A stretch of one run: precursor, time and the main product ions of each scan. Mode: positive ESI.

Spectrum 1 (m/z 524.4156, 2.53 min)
#ProductMz,INTENSITY
86.098,3
104.108,15
125.000,4
184.073,100
258.110,3
341.305,6
447.286,2
506.360,46
522.695,5

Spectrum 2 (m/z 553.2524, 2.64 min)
#ProductMz,INTENSITY
133.085,3
151.097,2
177.111,3
195.122,2
239.148,70
419.184,3
435.368,36
452.393,72
553.254,100

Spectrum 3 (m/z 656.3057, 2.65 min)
#ProductMz,INTENSITY
525.178,4
526.181,2
527.185,5
581.241,11
582.245,7
583.248,27
637.304,16
638.307,5
639.309,100

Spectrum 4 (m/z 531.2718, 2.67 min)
#ProductMz,INTENSITY
117.070,2
119.085,100
133.065,16
133.085,5
135.080,3
151.097,2
177.111,4
195.122,64
235.149,3
263.127,8
307.116,5
391.341,30
397.201,9
408.368,17
411.177,6
531.272,94

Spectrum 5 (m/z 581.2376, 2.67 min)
#ProductMz,INTENSITY
133.067,2
184.073,9
195.122,11
235.146,2
263.128,9
307.119,3
337.025,5
391.339,16
393.085,5
397.201,8
408.368,10
411.179,7
525.180,5
531.273,100
531.397,3
532.374,6
533.277,19
550.384,34
581.244,47

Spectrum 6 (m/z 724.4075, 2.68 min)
#ProductMz,INTENSITY
88.113,28
391.343,2
525.178,3
531.274,17
533.281,3
550.385,6
581.241,17
695.357,100
724.408,93

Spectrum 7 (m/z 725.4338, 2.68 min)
#ProductMz,INTENSITY
88.113,20
89.116,3
525.178,3
531.271,13
533.280,3
550.386,5
581.242,16
637.309,3
695.357,100

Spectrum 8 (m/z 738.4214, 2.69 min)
#ProductMz,INTENSITY
102.128,19
525.181,4
531.270,10
550.388,5
581.241,16
637.302,18
659.282,2
695.356,75
724.408,100
725.410,74
738.420,97

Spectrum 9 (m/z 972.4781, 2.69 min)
#ProductMz,INTENSITY
581.243,10
637.304,100
638.311,16
654.332,33
655.335,5
724.409,3
738.421,5
972.483,9

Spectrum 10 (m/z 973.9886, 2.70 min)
#ProductMz,INTENSITY
581.241,17
582.245,6
583.247,2
637.305,100
638.309,56
639.311,23
640.314,6
654.330,17
655.334,15
656.337,7
972.482,10
973.987,3

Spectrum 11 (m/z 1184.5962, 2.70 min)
#ProductMz,INTENSITY
397.201,4
531.274,100
548.301,10
637.305,13
638.307,6
639.311,3
654.331,4
972.482,5
972.981,3
973.986,2
1184.599,51

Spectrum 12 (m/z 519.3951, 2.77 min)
#ProductMz,INTENSITY
239.161,15
303.229,3
313.272,5
327.222,2
345.230,3
369.236,4
369.297,100
387.281,2
519.401,35

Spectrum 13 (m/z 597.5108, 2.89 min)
#ProductMz,INTENSITY
59.063,23
149.023,100
167.034,23
191.069,9
195.119,2
209.080,14
263.235,5
279.158,11
281.246,7
299.259,12
317.269,5
319.224,6
391.284,31
391.358,4
403.207,4
455.135,6
526.479,6
534.464,5
537.280,7
544.478,8
555.281,5
561.473,3
562.488,27
579.414,3
579.442,5
579.489,9
580.497,7
597.504,8

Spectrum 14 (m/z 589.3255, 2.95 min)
#ProductMz,INTENSITY
59.063,55
184.072,13
282.279,4
520.375,7
521.419,3
538.385,87
589.325,100

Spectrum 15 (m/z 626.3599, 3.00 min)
#ProductMz,INTENSITY
88.113,12
151.074,17
167.069,4
184.074,2
217.082,3
383.332,9
417.373,60
433.366,11
434.373,3
441.365,3
482.377,6
492.344,2
493.408,3
510.389,100
557.380,19
575.473,7
593.470,5
608.497,6
609.397,11
610.428,67
610.499,3
610.520,3
626.357,67

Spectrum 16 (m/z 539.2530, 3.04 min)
#ProductMz,INTENSITY
107.048,4
115.052,5
125.002,2
129.071,3
131.053,3
131.084,12
141.067,3
144.055,4
145.066,4
159.080,73
175.016,14
184.072,64
185.076,15
223.170,2
224.175,3
231.078,10
235.068,5
253.123,9
291.137,5
356.322,4
373.101,4
462.309,5
477.256,3
483.193,24
504.413,4
521.379,21
522.420,20
539.253,100

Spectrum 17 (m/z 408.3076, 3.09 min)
#ProductMz,INTENSITY
81.020,6
136.071,5
138.049,3
149.023,17
164.064,2
167.033,5
192.136,4
195.120,4
236.162,11
250.177,17
266.172,4
366.104,5
367.280,100
391.287,7
408.311,7

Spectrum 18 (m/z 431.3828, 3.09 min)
#ProductMz,INTENSITY
135.119,4
136.078,3
149.023,32
149.112,2
156.100,3
164.106,3
167.031,6
209.082,3
236.160,21
244.186,3
248.163,2
250.176,20
279.162,3
367.281,100
391.292,9
406.294,5
408.305,15
408.365,4
431.384,12

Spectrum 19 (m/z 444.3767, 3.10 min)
#ProductMz,INTENSITY
59.062,43
121.038,2
149.024,30
164.106,3
167.028,6
173.134,3
191.067,3
226.181,4
228.198,3
236.156,8
250.178,12
266.168,3
341.229,10
342.244,7
367.282,100
391.285,13
406.284,4
408.314,5
431.348,3
431.381,4
436.342,11
444.378,8

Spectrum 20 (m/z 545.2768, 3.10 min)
#ProductMz,INTENSITY
119.084,5
149.022,17
163.166,6
165.031,13
167.032,4
173.132,3
183.041,11
209.077,4
229.000,13
236.164,5
250.173,14
266.172,5
279.159,5
311.198,5
342.235,6
360.248,8
362.299,9
367.282,100
391.284,14
402.288,4
406.296,7
408.308,11
431.388,8
435.169,43
436.336,14
444.340,3
444.381,17
545.271,12

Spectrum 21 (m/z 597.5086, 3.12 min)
#ProductMz,INTENSITY
203.140,3
219.173,100
263.128,6
264.128,3
319.224,5
355.066,6
367.281,7
371.099,12
397.204,3
398.203,5
412.183,3
420.186,3
435.166,5
531.275,4
532.276,54
537.276,3
545.277,3
545.416,4
553.250,3
554.169,3
554.258,82
559.471,10
562.490,8
577.334,24
577.384,3
577.478,14
580.505,3
597.515,3

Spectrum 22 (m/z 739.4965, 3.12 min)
#ProductMz,INTENSITY
203.142,3
219.174,89
299.259,3
319.224,6
355.063,2
367.279,3
371.103,6
398.200,3
435.169,3
532.276,33
537.272,5
544.485,3
545.272,2
545.414,4
554.257,39
559.464,6
562.480,6
577.331,15
577.479,7
579.438,3
579.497,3
580.372,3
597.311,7
597.401,30
597.447,100
597.512,2
598.359,2
739.500,50

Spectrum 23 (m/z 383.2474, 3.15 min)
#ProductMz,INTENSITY
247.245,3
253.252,6
271.261,3
284.294,3
323.226,10
327.288,29
328.080,3
328.197,3
329.242,73
341.235,100
345.219,5
345.252,2
345.300,6
359.247,63
377.259,2

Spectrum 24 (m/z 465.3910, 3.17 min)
#ProductMz,INTENSITY
149.022,100
167.033,19
191.070,11
209.081,9
279.157,10
323.221,3
327.289,6
329.242,13
341.236,21
350.311,5
359.244,10
383.273,36
383.330,18
391.281,26
391.311,4
391.347,2
401.296,15
405.227,17
423.241,9
424.305,7
441.323,2
443.307,4
443.337,15
448.273,3
465.386,20

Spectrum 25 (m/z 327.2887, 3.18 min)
#ProductMz,INTENSITY
55.060,7
57.072,24
85.103,6
152.055,2
302.293,7
302.308,17
327.286,100

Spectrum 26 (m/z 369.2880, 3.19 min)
#ProductMz,INTENSITY
253.251,19
271.262,6
327.289,100
345.298,46
351.308,38
362.322,7
369.288,34

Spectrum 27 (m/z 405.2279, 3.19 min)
#ProductMz,INTENSITY
253.251,14
271.262,4
327.289,100
345.299,44
351.306,41
362.331,6
369.288,48
405.229,3

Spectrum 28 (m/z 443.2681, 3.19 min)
#ProductMz,INTENSITY
235.238,4
253.253,12
271.262,4
309.209,2
313.310,3
323.223,7
327.074,4
327.218,4
327.287,100
331.321,2
341.234,47
345.225,6
345.243,3
345.297,50
351.307,46
359.246,25
362.321,5
369.287,51
383.243,12
383.281,6
387.279,3
401.268,11
405.230,4
405.364,3
443.271,7

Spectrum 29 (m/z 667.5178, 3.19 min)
#ProductMz,INTENSITY
253.249,7
271.265,5
313.312,5
323.227,9
327.220,27
327.288,84
331.325,5
341.234,100
345.229,17
345.298,36
351.307,35
359.246,51
362.325,6
369.286,41
377.259,4
383.248,10
383.280,12
387.276,5
401.260,8
401.296,7
405.364,3
443.233,3
443.260,9
443.304,4
443.341,8
607.493,25
625.494,3
667.515,66

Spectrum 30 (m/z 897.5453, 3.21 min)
#ProductMz,INTENSITY
367.281,100
553.255,46
711.572,11
897.547,8

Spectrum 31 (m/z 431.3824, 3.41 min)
#ProductMz,INTENSITY
149.023,100
167.034,18
191.069,10
209.080,7
236.161,7
250.177,11
266.174,4
279.157,10
317.283,2
329.236,2
334.312,6
391.285,42
408.308,9
431.382,12

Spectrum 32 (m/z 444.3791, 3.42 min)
#ProductMz,INTENSITY
59.062,68
149.023,58
163.151,6
167.033,21
175.148,5
191.068,11
209.079,14
228.195,6
236.161,13
250.179,17
266.174,7
279.156,19
317.288,8
329.240,5
334.311,13
359.252,6
360.250,13
362.298,6
384.283,7
391.285,100
408.306,15
408.356,6
431.178,7
431.254,19
431.278,6
431.346,12
431.379,37
444.377,24

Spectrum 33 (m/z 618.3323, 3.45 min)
#ProductMz,INTENSITY
184.073,19
367.281,61
534.390,9
552.232,3
552.400,100
618.330,29

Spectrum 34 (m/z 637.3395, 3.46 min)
#ProductMz,INTENSITY
165.030,4
184.072,5
297.126,3
353.187,14
367.281,51
393.086,4
525.185,2
525.209,2
534.389,8
552.400,100
581.237,3
581.275,18
618.183,5
618.329,75
618.444,2
618.475,8
618.538,3

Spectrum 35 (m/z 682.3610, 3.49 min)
#ProductMz,INTENSITY
353.189,3
581.280,6
637.322,100
654.345,12
659.300,31
682.369,33

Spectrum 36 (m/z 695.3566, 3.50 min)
#ProductMz,INTENSITY
59.062,8
353.186,6
580.535,3
581.276,14
635.291,3
637.307,86
637.339,68
654.332,18
654.367,2
659.289,29
659.322,14
677.289,3
682.369,100
695.357,37

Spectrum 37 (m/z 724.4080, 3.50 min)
#ProductMz,INTENSITY
88.112,9
353.185,4
393.087,2
413.264,4
525.215,3
580.536,2
581.287,11
635.451,4
637.309,70
637.338,83
654.328,20
654.362,7
659.297,38
682.367,90
682.444,4
693.194,2
695.364,100
695.440,3
695.532,2
719.354,3

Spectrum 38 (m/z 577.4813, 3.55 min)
#ProductMz,INTENSITY
119.086,11
120.088,4
133.062,3
149.023,46
167.031,11
191.068,2
279.158,10
301.139,5
306.273,3
356.292,5
391.282,53
398.201,3
413.264,100
425.320,12
436.340,55
532.277,13
559.474,4
577.487,4

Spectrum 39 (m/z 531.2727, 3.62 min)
#ProductMz,INTENSITY
117.067,3
119.085,92
133.064,26
135.080,4
149.022,72
165.090,5
167.032,20
191.069,10
209.079,23
235.145,3
243.098,3
263.128,3
279.160,30
381.296,3
383.331,3
384.341,4
391.282,100
397.196,10
411.176,2
429.236,41
429.289,2
429.300,3
429.326,7
429.367,5
531.270,57

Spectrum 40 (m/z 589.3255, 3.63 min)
#ProductMz,INTENSITY
59.062,51
133.065,8
149.023,26
165.088,8
167.024,4
167.034,8
191.069,7
209.081,21
235.150,7
243.099,6
279.156,22
307.117,11
381.307,10
383.336,4
384.330,6
391.281,77
397.204,10
411.181,6
429.238,48
429.320,20
429.363,4
471.339,3
531.273,100
531.312,7
531.344,4
531.406,4
531.442,6
589.327,74

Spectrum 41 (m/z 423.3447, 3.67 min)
#ProductMz,INTENSITY
207.110,1
251.009,1
254.237,1
275.270,3
293.060,1
293.164,1
293.188,1
293.212,1
293.284,6
310.310,35
315.226,1
332.292,26
338.341,2
355.111,3
355.139,1
355.158,1
355.223,4
355.258,4
355.290,3
355.335,1
355.366,5
365.324,1
397.315,1
423.342,100

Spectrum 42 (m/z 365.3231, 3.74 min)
#ProductMz,INTENSITY
182.072,3
247.049,2
267.270,9
285.281,2
299.313,4
309.302,4
341.094,7
341.251,5
341.275,3
341.305,78
341.324,12
342.090,2
345.339,3
359.214,5
359.316,12
365.324,100

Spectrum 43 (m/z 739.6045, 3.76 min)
#ProductMz,INTENSITY
267.266,5
285.274,3
341.235,6
341.304,52
359.245,3
359.314,29
365.324,8
376.341,5
381.296,100
383.286,3
397.291,4
401.220,3
413.262,3
415.299,3
457.281,12
457.348,5
739.597,10

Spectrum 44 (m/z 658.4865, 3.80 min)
#ProductMz,INTENSITY
133.064,2
177.090,37
459.256,5
598.419,2
658.486,100

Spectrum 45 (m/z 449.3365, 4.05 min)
#ProductMz,INTENSITY
59.062,100
149.023,42
167.033,10
191.070,5
209.081,2
279.158,11
297.277,5
301.140,3
391.283,58
413.264,52
430.245,2
430.388,28
436.340,61
436.377,3
449.338,22

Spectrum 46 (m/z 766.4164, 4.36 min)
#ProductMz,INTENSITY
133.065,1
177.090,19
184.072,1
200.237,1
279.091,1
299.062,1
324.324,17
355.064,1
371.103,2
385.337,1
413.267,1
415.228,1
415.241,1
485.343,2
549.173,1
573.483,2
590.344,1
590.406,1
590.453,26
590.497,2
590.527,1
611.431,3
628.368,3
628.408,1
628.475,36
766.418,100

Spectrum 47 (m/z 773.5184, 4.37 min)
#ProductMz,INTENSITY
177.091,3
324.324,4
590.452,10
628.476,12
766.413,100
766.536,3
773.518,47

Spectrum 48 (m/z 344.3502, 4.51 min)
#ProductMz,INTENSITY
135.109,4
136.122,1
137.119,1
141.137,2
150.132,3
152.060,2
200.184,2
229.105,2
305.311,3
321.312,5
321.327,4
323.316,8
327.078,12
340.346,50
344.350,100

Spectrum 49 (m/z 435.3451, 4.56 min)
#ProductMz,INTENSITY
153.056,2
303.301,6
321.314,12
337.254,3
338.341,100
361.091,3
417.157,16
418.158,5
435.345,4

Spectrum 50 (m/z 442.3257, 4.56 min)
#ProductMz,INTENSITY
147.115,5
153.050,3
268.259,2
303.306,12
321.313,15
338.341,100
360.321,5
417.156,12
418.141,3
418.165,6
425.435,3
435.345,7
435.390,3

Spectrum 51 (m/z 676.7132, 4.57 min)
#ProductMz,INTENSITY
184.073,6
303.304,4
304.308,4
321.314,9
322.319,9
338.341,99
339.345,100
509.183,2
621.308,11
673.526,16

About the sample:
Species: Homo sapiens
Study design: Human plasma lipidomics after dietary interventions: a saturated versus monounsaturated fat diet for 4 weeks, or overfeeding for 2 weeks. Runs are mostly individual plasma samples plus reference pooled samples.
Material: plasma
Title: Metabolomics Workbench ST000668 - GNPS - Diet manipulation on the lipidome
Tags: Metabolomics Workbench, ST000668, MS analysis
